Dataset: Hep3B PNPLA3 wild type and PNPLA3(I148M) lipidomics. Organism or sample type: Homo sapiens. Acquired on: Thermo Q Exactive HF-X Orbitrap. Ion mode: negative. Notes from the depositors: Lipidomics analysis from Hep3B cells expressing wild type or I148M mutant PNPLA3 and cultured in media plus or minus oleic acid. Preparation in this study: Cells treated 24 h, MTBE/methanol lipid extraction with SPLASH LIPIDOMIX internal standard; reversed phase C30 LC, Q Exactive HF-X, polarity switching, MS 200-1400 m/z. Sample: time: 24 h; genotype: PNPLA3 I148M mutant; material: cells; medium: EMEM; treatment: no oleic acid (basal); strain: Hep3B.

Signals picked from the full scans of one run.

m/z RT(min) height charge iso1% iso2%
758.5426 8.99 6.8e4 1 58 -
1354.7845 9.01 1.9e5 1 65 30
520.9100 9.01 4.1e4 - - -
834.5097 9.03 4.7e4 - - -
297.0591 9.03 3.5e4 - - -
718.5747 9.04 1.5e5 - - -
813.4917 9.04 1.3e5 1 47 23
881.4774 9.04 4.2e4 - - -
731.4696 9.04 3.9e4 - - -
234.9290 9.04 3.7e4 - - -
430.0689 9.06 5.3e4 - - -
401.0822 9.06 4.1e4 - - -
472.0825 9.06 3.6e4 - - -
806.4976 9.07 2.0e5 - - -
730.4670 9.09 7.4e4 - - -
958.5034 9.09 4.0e4 - - -
808.5211 9.10 5.4e4 - - -
891.5197 9.10 4.7e4 - - -
927.4662 9.10 4.0e4 - - -
783.5185 9.12 5.2e4 - - -
295.2277 9.12 5.0e4 - - -
348.9539 9.12 4.2e4 - - -
767.4878 9.13 2.2e5 1 60 -
858.4732 9.13 1.2e5 - - -
704.4663 9.13 8.4e4 - - -
703.5906 9.13 5.0e4 - - -
701.5841 9.15 3.0e5 - - -
807.5155 9.15 9.7e4 - - -
705.4709 9.15 8.1e4 - - -
718.4681 9.15 7.8e4 - - -
682.6181 9.15 6.3e4 - - -
409.3111 9.15 5.0e4 - - -
793.5419 9.15 4.7e4 - - -
302.8325 9.15 4.6e4 - - -
832.5091 9.15 4.6e4 - - -
716.8704 9.15 4.3e4 - - -
662.4765 9.16 3.7e5 1 47 -
214.4658 9.16 1.1e5 - - -
943.4952 9.16 5.0e4 - - -
722.8638 9.16 4.5e4 - - -
